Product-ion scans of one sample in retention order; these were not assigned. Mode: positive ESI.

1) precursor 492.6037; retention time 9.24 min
MZ:
232.0384 258.1094 276.0806 294.0718 438.2741 456.2878 457.3038 458.2688 474.3055 475.2950 476.2946
I(rel):
20 44 39 58 46 387 122 30 999 297 40

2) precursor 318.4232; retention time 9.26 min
MZ:
177.1468 225.1180 239.1156 252.2296 264.2191 265.1970 270.2855 277.2093 282.2751 283.2551 299.1970 300.2428 301.2467
I(rel):
24 47 27 34 48 89 85 23 642 53 48 999 115

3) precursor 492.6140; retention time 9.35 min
MZ:
217.9442 258.0543 276.0726 294.1137 342.1948 360.1480 438.2898 456.2820 457.2798 458.2988 473.0672 474.2883 475.2852 476.2750
I(rel):
39 25 25 24 30 29 49 413 181 36 24 999 307 113

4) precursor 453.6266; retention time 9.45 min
MZ:
145.0606 175.1096 176.1165 229.1794 243.1873 279.1774 323.2412 394.1344 395.1850 417.2524 419.2574 435.3168 436.1856 437.2574
I(rel):
29 999 179 35 43 34 33 219 98 54 32 76 106 72

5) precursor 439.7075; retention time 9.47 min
MZ:
161.0989 279.1568 291.1656 319.1973 325.0393 369.1606 379.1516 380.2176 387.2565 405.2502 420.1784 421.2693 422.2900 423.2370
I(rel):
999 494 152 191 160 188 359 348 207 213 234 850 455 801

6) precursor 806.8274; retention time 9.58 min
MZ:
742.3013 743.2999 744.3443 788.2584
I(rel):
999 504 131 23

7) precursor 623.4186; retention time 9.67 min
MZ:
369.1202 423.1802 424.1142 425.1657 441.2051 477.3256 478.2201 495.1877 512.2095 551.2164 552.2091 569.1906 570.1429 605.1477
I(rel):
354 999 99 70 175 276 116 371 57 546 177 512 197 74

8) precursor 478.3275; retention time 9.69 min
MZ:
337.2473 338.2208 416.1980 417.2913 418.1425 418.3283 419.2499 423.2330 441.2378 442.3118 459.2478 460.2564 461.1969 462.1878
I(rel):
999 312 27 179 25 28 62 64 220 45 322 225 80 29

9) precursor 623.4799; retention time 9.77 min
MZ:
369.0621 423.1791 441.1284 477.2393 495.2065 551.2031 552.1694 569.1820 573.9637 592.2406 595.0480 604.1587 605.1108 606.3499
I(rel):
269 999 189 397 575 763 265 872 318 360 182 299 376 194

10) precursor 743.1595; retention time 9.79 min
MZ:
365.0729 435.3070 436.2864 453.3003 539.1926 569.1556 601.5574 683.3140 705.3033 713.2880 714.3045 723.2783 724.2382 725.2404
I(rel):
111 999 304 362 163 165 121 117 197 443 139 304 198 141

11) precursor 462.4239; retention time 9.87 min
MZ:
175.1632 305.1185 332.2396 342.1680 343.2238 360.1668 361.1721 384.2108 402.1914 408.1624 414.2012 426.1719 444.1942 445.2354
I(rel):
109 84 136 393 133 779 149 114 244 66 102 172 999 271

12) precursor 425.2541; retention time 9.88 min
MZ:
283.1152 319.1443 325.2352 337.1636 355.1653 361.2481 367.1916 379.2497 389.2517 390.2549 405.2472 406.1729 407.2501 408.2529
I(rel):
85 49 50 123 53 134 70 107 999 249 189 93 897 220

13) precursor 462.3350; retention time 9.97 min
MZ:
261.1700 262.1713 342.1854 343.1851 360.1814 361.1400 384.1565 402.2009 414.1805 426.2282 427.2265 443.2682 444.2311 445.2156
I(rel):
267 302 370 135 671 104 96 133 106 239 112 181 999 328

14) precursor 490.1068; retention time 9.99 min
MZ:
230.0193 248.1051 256.0361 274.1118 292.1570 298.1010 316.1297 436.2922 437.3001 454.2966 455.2693 472.2570 473.2578
I(rel):
26 33 39 22 46 24 24 216 70 861 323 999 297

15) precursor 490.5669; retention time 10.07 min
MZ:
256.1591 274.0797 292.0514 298.0813 316.1049 360.1772 436.2726 437.2636 454.2951 455.2924 456.2903 472.2947 473.2952 474.2770
I(rel):
24 20 48 26 45 23 167 65 747 288 47 999 245 39

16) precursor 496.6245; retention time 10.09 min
MZ:
200.0657 236.1080 262.1436 371.1589 477.1951 478.3486 479.3783 480.3569 481.2436
I(rel):
33 224 33 22 40 742 185 999 28

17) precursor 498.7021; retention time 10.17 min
MZ:
236.1299 237.0997 480.3817 481.3234 482.3680
I(rel):
102 24 999 284 50

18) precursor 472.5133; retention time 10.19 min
MZ:
274.0035 316.0915 317.1243 342.1868 454.2781 455.2729 456.2877
I(rel):
30 131 27 22 999 283 53

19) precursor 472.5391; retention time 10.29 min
MZ:
274.0504 291.1095 316.1534 342.1419 436.2869 454.2773 455.2826 456.2450
I(rel):
39 43 122 28 50 999 396 68

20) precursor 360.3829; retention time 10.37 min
MZ:
130.0543 156.0482 163.0903 170.0742 175.1225 177.1432 186.0361 205.1863 288.1093 332.2020 333.1893 342.1611 343.1588
I(rel):
26 27 21 53 194 75 37 33 21 334 63 999 220

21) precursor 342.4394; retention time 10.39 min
MZ:
130.0762 142.0526 187.1414 213.1508 224.1093 246.0538 255.1430 272.1052 283.0717 286.1156 288.1099 289.1760 300.1256 312.1282
I(rel):
127 113 118 310 132 192 115 117 249 182 999 193 694 165

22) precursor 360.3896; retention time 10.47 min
MZ:
133.1451 156.0589 163.1352 170.0197 175.1130 176.1115 177.1363 186.0346 332.2201 333.2282 342.1483 343.1394
I(rel):
20 35 21 36 153 30 86 56 357 61 999 201

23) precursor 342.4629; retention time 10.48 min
MZ:
156.0630 173.0767 187.1617 213.0831 227.1678 246.1215 255.1481 274.0862 283.0906 286.0881 288.1125 289.1048 300.1352 312.1939
I(rel):
116 155 123 174 124 157 103 123 200 271 999 160 666 126

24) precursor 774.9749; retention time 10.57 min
MZ:
386.0862 414.1171 416.1386 609.1295 610.1550 611.1598 713.2292 714.2775 725.2715 742.2838 743.2894 744.2421 745.2784 755.2493
I(rel):
72 117 390 122 181 125 173 89 124 399 999 237 318 79

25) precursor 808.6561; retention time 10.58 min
MZ:
266.1180 372.3850 384.1496 386.1400 547.1807 563.2057 564.2338 603.1960 647.2112 648.1870 750.2630 751.2389 764.2985 765.3026
I(rel):
110 285 201 329 277 360 101 105 999 227 360 124 843 310

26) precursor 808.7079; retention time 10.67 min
MZ:
436.3342 647.2527 695.4300 696.4290 697.3907 708.4099 725.4628 726.4650 727.4716 764.3264 776.4091 788.3661 802.3215 803.3427
I(rel):
203 290 132 640 170 237 114 999 216 221 187 137 461 328

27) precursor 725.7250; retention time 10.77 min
MZ:
405.2834 417.2832 423.2802 424.2443 435.2704 436.2932 453.2982 454.3413 677.3541 678.3862 695.4412 696.3271 707.3834 708.4719
I(rel):
267 64 499 105 999 259 448 140 187 113 772 455 159 80

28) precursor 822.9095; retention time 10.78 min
MZ:
266.0516 384.1177 385.1148 400.1314 545.2078 561.2074 645.2467 646.2725 661.2516 662.2495 663.3532 743.5189 764.3322 765.3066
I(rel):
107 539 155 446 185 253 329 163 999 319 147 269 318 126

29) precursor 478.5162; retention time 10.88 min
MZ:
192.0040 217.9964 246.9934 248.0071 260.0213 270.0432 312.0771 336.0904 338.1157 354.1356 355.1237 356.1431 460.1899 461.2024
I(rel):
999 351 170 278 191 299 267 421 220 941 176 350 628 174

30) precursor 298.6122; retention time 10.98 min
MZ:
156.9580 227.2090 235.2718 268.1782 278.8663 279.2616 281.0602
I(rel):
120 881 664 943 396 999 769

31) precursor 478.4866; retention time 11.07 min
MZ:
192.0102 217.9680 247.0164 248.0256 270.0220 272.0554 312.0613 336.0889 354.1050 355.1089 356.0980 458.2673 460.2397 461.2406
I(rel):
999 404 231 235 213 209 243 444 770 183 409 389 500 192

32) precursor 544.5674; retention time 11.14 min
MZ:
171.0635 173.1202 175.1057 187.1760 189.1483 269.1977 293.1691 377.2931 378.2812 379.3154 393.2821 394.2791 411.2966 412.3102
I(rel):
29 66 101 48 25 71 32 999 299 41 192 64 142 30

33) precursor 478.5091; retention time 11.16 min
MZ:
191.9880 217.9795 247.0126 248.0027 260.0338 270.0461 272.0856 286.0666 312.0242 336.0404 338.0955 354.0963 356.1076 460.1989
I(rel):
999 341 268 245 181 368 249 241 315 392 283 983 421 641

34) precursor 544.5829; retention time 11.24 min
MZ:
171.1109 173.0840 175.0831 251.1473 267.1418 269.2221 375.2221 377.2806 378.2975 393.2838 394.3203 411.2773 412.3221 510.2853
I(rel):
47 34 135 62 46 95 38 999 424 224 79 239 45 53

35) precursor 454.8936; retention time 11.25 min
MZ:
218.0448 230.0590 231.1247 244.0537 256.0744 257.0976 258.0651 286.1212 298.1386 314.1487 340.1804 436.2521 437.2932 438.2484
I(rel):
24 330 65 30 118 29 34 80 62 47 33 999 332 211

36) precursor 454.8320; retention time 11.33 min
MZ:
230.0791 231.1861 256.0483 276.0873 286.1379 292.1071 298.0874 340.1654 382.1515 420.1996 435.3073 436.2877 437.2653 438.2217
I(rel):
186 308 116 33 44 49 43 47 43 50 53 729 254 999

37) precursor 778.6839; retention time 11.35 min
MZ:
266.0924 356.1587 357.1254 370.1512 384.1764 517.2042 518.1809 531.2164 545.2051 559.1820 617.2287 618.2043 619.2083 631.1946
I(rel):
72 430 81 55 207 228 56 96 204 53 999 334 56 128

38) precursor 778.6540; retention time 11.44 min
MZ:
266.1102 356.1240 357.1423 384.1674 435.2553 517.1784 545.2053 617.1835 618.2216 631.2788 696.2469 697.3092 698.4504 759.3758
I(rel):
109 338 88 184 63 246 186 999 286 89 67 148 60 75

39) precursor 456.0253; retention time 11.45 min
MZ:
229.1065 230.1001 231.1835 248.0504 276.1001 292.0856 294.0796 303.1981 344.2104 424.2838 436.2662 437.2965 438.2185 439.2246
I(rel):
29 72 243 46 34 30 48 36 35 30 235 110 999 292

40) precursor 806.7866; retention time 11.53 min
MZ:
266.1017 267.1299 284.1347 384.1916 385.1628 386.1822 402.1410 545.2266 546.2096 563.1965 645.2724 646.2437 647.2149 786.3287
I(rel):
154 25 39 901 228 38 45 371 101 23 999 393 52 55

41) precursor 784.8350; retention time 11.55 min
MZ:
234.1419 244.1477 245.1218 262.1334 263.1241 280.1441 362.1646 441.1957 495.1785 523.2386 524.2411 541.1942 623.2729 756.3307
I(rel):
104 483 120 999 180 37 128 57 92 263 75 150 109 112

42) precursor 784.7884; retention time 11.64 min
MZ:
234.1262 244.0984 245.1432 262.1071 263.1523 280.1136 362.1329 495.2210 523.1844 524.2832 541.1838 623.2820 624.2773 756.3842
I(rel):
97 465 69 999 73 62 170 36 263 71 180 133 36 129

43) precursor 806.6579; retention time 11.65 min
MZ:
266.0620 284.0506 384.1413 385.1656 386.2129 402.1511 435.2578 545.1932 546.1757 547.2198 645.2333 646.2518 647.2362 725.4877
I(rel):
118 59 860 140 46 67 30 362 69 29 999 253 60 43

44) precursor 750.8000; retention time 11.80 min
MZ:
210.1391 228.1467 233.9835 244.0886 245.0754 262.1016 263.0667 362.1679 489.2518 490.2614 523.1550 541.1741 623.2343 722.3989
I(rel):
316 266 114 965 210 999 231 114 221 126 136 103 110 115

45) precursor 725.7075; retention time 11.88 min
MZ:
277.1663 405.2994 417.2735 423.3358 435.3002 436.2963 453.3096 454.3261 689.5076 690.5338 695.4317 696.2629 707.4476 708.4443
I(rel):
53 120 195 114 999 247 624 150 118 50 64 52 292 105

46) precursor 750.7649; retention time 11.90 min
MZ:
210.1546 228.1071 234.0381 244.0907 245.1139 262.1077 263.0741 362.1941 489.2759 507.2303 523.1663 623.2621 671.4781 722.3666
I(rel):
279 245 97 999 134 919 91 150 347 94 120 162 87 133

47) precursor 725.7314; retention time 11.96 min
MZ:
399.3303 405.2956 417.2788 418.2372 423.3239 435.3204 436.2999 453.3096 454.3006 689.4854 695.2390 705.4868 707.5205 708.5312
I(rel):
51 109 223 36 121 999 297 575 97 98 43 55 186 106

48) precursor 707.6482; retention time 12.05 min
MZ:
269.1852 295.1744 377.2833 399.3425 400.2682 405.3115 417.2985 418.3109 435.3030 436.2796 453.2905 631.4178 689.4133 690.3804
I(rel):
68 69 95 175 68 174 528 130 999 258 180 57 603 291

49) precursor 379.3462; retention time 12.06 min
MZ:
145.1192 171.0662 185.0807 199.0826 239.1849 251.0443 253.1711 254.1677 267.1755 283.2401 293.1839 295.2121 297.1584 309.2027
I(rel):
345 186 336 305 269 205 999 284 176 192 505 770 195 884

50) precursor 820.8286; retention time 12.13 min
MZ:
266.0814 280.1000 284.0835 384.1693 385.1522 398.1913 399.1916 416.2179 545.2218 559.2450 560.2559 659.2897 660.2672 661.2570
I(rel):
68 52 26 250 36 609 169 28 95 268 72 999 308 56

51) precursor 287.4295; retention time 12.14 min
MZ:
123.0981 135.1646 147.0985 149.1530 159.0939 161.0694 173.0667 175.1091 189.1648 203.1383 213.1465 231.1543 269.1726 270.2039
I(rel):
191 91 110 105 74 313 70 781 132 245 153 82 999 118

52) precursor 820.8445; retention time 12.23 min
MZ:
266.1169 280.1131 284.1143 384.1358 385.1613 398.1753 399.1947 400.1486 545.2428 559.2181 560.2252 659.2814 660.2669 661.2810
I(rel):
74 65 38 247 47 675 195 45 93 246 57 999 331 100

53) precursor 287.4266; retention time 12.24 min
MZ:
123.1177 135.1224 159.1527 161.1014 163.1258 175.0750 189.1054 199.1053 203.0896 213.1051 217.1686 231.1236 269.1669 270.2045
I(rel):
187 107 83 252 103 633 268 79 359 163 80 119 999 150

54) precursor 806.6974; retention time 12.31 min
MZ:
266.0934 384.1575 385.1502 402.1732 435.3090 545.1952 546.2748 645.2634 646.2360 647.2822 707.4843 725.0090 725.5490 726.4297
I(rel):
134 849 219 75 55 349 91 999 310 74 54 58 66 54

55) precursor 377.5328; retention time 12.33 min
MZ:
157.0401 183.0949 223.1859 249.1835 250.1523 251.1414 252.0898 253.1347 269.1978 283.2100 293.1839 294.1965 297.2416 307.1950
I(rel):
127 233 179 184 193 887 152 331 151 267 999 274 197 216

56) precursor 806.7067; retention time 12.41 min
MZ:
266.1111 284.1203 384.1825 385.1596 402.1906 435.2951 545.2023 546.2281 645.2673 646.2537 647.2108 707.3514 725.5264 726.4988
I(rel):
158 59 979 282 66 36 377 136 999 403 56 40 141 65

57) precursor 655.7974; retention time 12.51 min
MZ:
251.2576 291.1355 307.1615 342.1902 360.2407 375.2731 376.3247 377.2690 378.2005 393.2797 394.2813 426.3968 636.3642 637.3436
I(rel):
39 53 31 43 27 999 358 194 30 512 98 27 37 72

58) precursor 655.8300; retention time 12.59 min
MZ:
277.2861 295.1509 342.1739 375.2685 376.2380 377.2863 393.2560 406.2138 480.2448 619.3356 636.3741 637.4056 638.2650 639.4247
I(rel):
200 244 347 817 157 241 413 228 149 156 999 340 188 213

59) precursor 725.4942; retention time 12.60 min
MZ:
251.1833 277.2184 405.2960 417.3086 423.3294 435.3127 436.2954 453.2722 454.2686 689.4775 695.2842 707.1511 707.6085 708.4456
I(rel):
71 42 138 222 144 999 226 739 156 47 41 112 166 49

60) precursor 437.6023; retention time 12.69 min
MZ:
259.1231 267.2064 281.2174 293.2029 299.1499 307.2271 309.2643 311.1770 313.1703 339.1848 381.2827 401.2498 419.2870 420.3580
I(rel):
410 460 401 356 752 395 373 458 659 420 999 664 842 312

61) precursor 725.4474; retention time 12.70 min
MZ:
399.2965 405.2735 417.2690 423.3987 424.3194 435.2962 436.2840 453.2756 454.2512 695.3992 705.5480 706.3744 707.0479 707.4484
I(rel):
54 111 150 74 59 999 229 775 184 68 63 54 53 134

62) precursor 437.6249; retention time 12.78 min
MZ:
267.1357 275.1930 281.1876 293.1486 295.2222 299.1875 307.2228 309.2831 313.1803 339.1953 367.2280 381.2130 401.2719 419.2604
I(rel):
461 373 469 490 383 837 498 508 504 487 370 979 883 999

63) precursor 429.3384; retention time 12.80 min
MZ:
241.1319 269.2029 285.1570 287.1798 303.1815 305.1647 365.3073 383.3206 384.3634 393.3047 409.2747 410.3366 411.2632 412.2986
I(rel):
140 70 155 438 101 88 102 413 96 210 227 84 999 233

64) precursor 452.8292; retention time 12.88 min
MZ:
172.2081 184.2118 310.3881 311.3574 312.3450 313.3542 435.2485
I(rel):
50 59 117 28 999 173 22

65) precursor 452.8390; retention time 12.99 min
MZ:
295.1211 309.1219 310.3873 312.3837 324.1624 325.1445 393.3233 410.2405 411.1756 412.3298 413.2293 431.7336 433.2840 435.2718
I(rel):
101 235 113 999 47 203 81 78 312 45 148 73 100 156

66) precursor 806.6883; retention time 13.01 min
MZ:
266.0963 267.1002 284.1273 384.1733 385.1651 386.0933 402.1971 435.2354 545.1982 546.1716 645.2371 646.2313 647.2112 787.4062
I(rel):
125 28 91 869 195 34 42 40 346 118 999 277 56 53

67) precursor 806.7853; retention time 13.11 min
MZ:
266.1323 267.1352 284.0992 384.1747 385.1643 386.1960 402.1461 435.2929 545.2490 546.2354 645.2642 646.2645 647.2676 725.4341
I(rel):
126 24 68 848 187 31 52 25 388 94 999 285 40 30

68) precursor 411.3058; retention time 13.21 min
MZ:
173.0602 175.1629 191.0156 213.0537 215.1247 231.0790 267.1071 269.1612 285.1716 309.2972 323.2159 393.3141 394.3047 395.2812
I(rel):
132 72 177 56 87 51 56 80 57 36 57 999 259 43

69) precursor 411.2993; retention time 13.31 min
MZ:
191.0661 213.1071 267.2014 269.1447 285.1072 287.1494 309.2281 323.2074 327.2029 375.2774 391.2934 392.2634 393.2889 394.2875
I(rel):
159 78 133 89 81 82 102 75 85 79 251 82 999 269

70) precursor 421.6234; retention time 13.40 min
MZ:
225.1339 251.1314 265.1593 267.1932 277.1667 295.1647 297.1843 307.2341 309.1652 337.2690 351.2974 365.2458 403.3144 404.2816
I(rel):
103 103 147 136 288 117 102 254 116 79 121 180 999 256

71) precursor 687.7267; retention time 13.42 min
MZ:
353.2335 415.2694 433.2884 434.2869 523.2996 524.4183 642.3022 643.4059 644.4163 657.3986 667.5945 669.3667 670.4104 671.3785
I(rel):
60 111 270 109 63 65 61 368 138 114 85 999 515 122

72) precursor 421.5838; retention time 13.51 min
MZ:
199.1154 267.1900 269.1658 277.1382 295.2430 297.1765 307.2033 309.1876 351.2111 352.1183 403.2990 404.3151 412.7009 413.1862
I(rel):
122 157 144 219 171 128 244 164 481 98 999 283 371 104

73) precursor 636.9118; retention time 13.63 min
MZ:
277.1895 282.0941 314.2254 324.1525 341.2933 342.1075 380.3332 381.2947 382.2510 406.2213 601.3544 617.3136 618.3920 619.3653
I(rel):
100 80 80 210 95 114 999 394 64 166 134 74 125 107

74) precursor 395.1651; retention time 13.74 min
MZ:
213.1257 251.1384 252.1691 253.1807 269.1511 271.1650 293.2110 294.1740 307.1948 311.2155 312.2220 325.2303 377.2558 378.2859
I(rel):
90 458 123 114 373 148 380 95 241 862 180 138 999 195

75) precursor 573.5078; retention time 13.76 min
MZ:
199.0844 293.0532 339.2094 373.0846 381.4593 469.2263 485.1161 511.3073 513.3145 529.3497 536.2900 555.2774 570.0228 570.7598
I(rel):
255 280 562 289 233 310 260 387 277 394 291 999 397 236

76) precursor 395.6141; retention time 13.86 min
MZ:
241.1108 251.1566 253.1943 269.1805 271.1830 293.1916 307.2417 308.2122 311.1962 312.2220 325.2249 335.2086 377.2982 378.3019
I(rel):
106 386 126 428 125 498 200 95 999 212 172 97 866 231

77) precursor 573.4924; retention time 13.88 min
MZ:
277.1781 291.2010 351.2653 405.1841 410.3051 501.4004 531.0681 535.3234 536.3890 537.2958 554.2828 554.4642 555.2842 556.2720
I(rel):
360 585 314 465 354 310 378 489 668 349 999 480 972 592

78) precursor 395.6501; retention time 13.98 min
MZ:
251.1672 253.1723 265.1722 269.1883 271.2050 293.2047 297.1562 307.2206 311.2158 312.1918 325.2037 335.2693 377.2860 378.2922
I(rel):
275 111 86 373 85 375 96 269 996 192 237 96 999 218

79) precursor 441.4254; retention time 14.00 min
MZ:
187.1299 217.1800 233.1059 259.1486 315.1574 345.2314 353.2610 379.2040 405.3564 409.2598 421.3492 422.1663 423.2841 424.2834
I(rel):
216 194 165 156 258 251 224 180 319 169 411 210 999 559

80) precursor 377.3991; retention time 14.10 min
MZ:
157.0865 183.0871 211.1384 237.1834 251.1536 252.1502 253.1529 269.2332 283.1919 293.2028 294.1787 297.2108 307.1752 335.2279
I(rel):
90 142 80 83 399 97 214 106 177 999 206 155 262 107

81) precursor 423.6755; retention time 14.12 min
MZ:
253.2364 267.2454 269.2446 279.1896 297.2234 298.1783 309.2632 310.2812 311.2421 312.2354 325.2315 326.2211 405.3248 406.3324
I(rel):
61 52 133 67 999 182 651 156 658 170 267 84 882 302

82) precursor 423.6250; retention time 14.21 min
MZ:
269.2247 281.2245 297.1964 298.2059 309.2103 310.2178 311.1977 312.2695 313.2216 325.2664 339.2422 382.1708 405.2962 406.3401
I(rel):
131 110 869 225 596 162 755 240 107 315 121 106 999 242

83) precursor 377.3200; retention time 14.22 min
MZ:
183.1126 227.1398 237.1427 249.0978 251.1589 252.1295 253.0752 279.1604 291.1407 293.1915 294.2031 297.2492 305.1662 307.1757
I(rel):
155 148 239 274 558 181 202 161 277 999 154 145 235 205

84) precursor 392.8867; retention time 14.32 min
MZ:
149.0184 177.1327 227.1071 249.1157 263.1437 267.1747 268.1631 275.1287 279.1337 289.1735 290.1896 307.1909 321.1902 376.2626
I(rel):
491 969 244 357 381 699 459 230 334 999 273 776 633 668

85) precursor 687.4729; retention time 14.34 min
MZ:
410.1937 411.1704 437.2100 515.3752 613.4730 625.4455 626.4117 649.3956 651.3932 667.3658 668.3631 669.2701 670.3649 671.4022
I(rel):
555 517 364 346 266 999 507 395 738 369 474 297 235 362

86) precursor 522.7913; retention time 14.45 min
MZ:
255.1343 270.2712 271.2682 296.2632 298.3532 299.3461 336.3664 463.2568 464.3067 476.2376 482.2086 503.4189 505.3503 511.7426
I(rel):
103 650 137 55 999 287 56 50 52 48 46 73 43 46

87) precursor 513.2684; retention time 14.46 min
MZ:
350.0499 352.0400 376.0844 377.0614 378.0289 388.0064 389.0646 390.0108 391.0271 392.0397 479.3658 494.1520 496.3363 511.2211
I(rel):
610 246 797 180 325 833 334 999 173 128 250 174 213 783

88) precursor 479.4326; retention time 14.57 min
MZ:
191.9411 197.0771 217.9657 246.9323 247.9989 270.0350 311.9541 336.0911 353.1662 354.0565 355.1592 356.0718 460.2114 461.2150
I(rel):
421 999 170 94 88 231 105 127 82 307 110 193 123 122

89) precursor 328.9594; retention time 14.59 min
MZ:
131.1066 186.1836 187.2224 191.0415 199.0302 200.0995 211.8571 229.9927 231.0437 248.0679 258.1693 265.0844 297.0197 326.3803
I(rel):
211 307 319 121 938 70 76 116 999 85 103 88 136 367

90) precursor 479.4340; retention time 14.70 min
MZ:
191.9700 197.0842 198.0659 217.9959 246.9815 248.0278 270.0382 312.0261 336.0825 354.0721 355.1848 356.0817 460.2267 461.2028
I(rel):
999 824 171 270 264 325 350 294 357 873 174 333 667 257

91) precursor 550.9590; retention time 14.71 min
MZ:
296.3671 298.3135 299.3182 322.3982 354.8675 356.7446 357.2258 377.3217 393.1371 439.3684 461.3974 462.4247 493.1240 533.2866
I(rel):
69 999 172 39 22 25 26 42 25 50 53 22 25 106

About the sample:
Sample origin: Fungi
Acquired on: amaZon X
Preparation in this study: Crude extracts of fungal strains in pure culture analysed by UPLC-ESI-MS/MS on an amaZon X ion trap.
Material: crude extract of pure fungal culture
Method: UPLC-ESI-MS/MS, amaZon X
Setting: root endosphere isolate
Study: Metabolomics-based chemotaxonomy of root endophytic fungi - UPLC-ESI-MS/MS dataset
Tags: Endophytes, Fungi
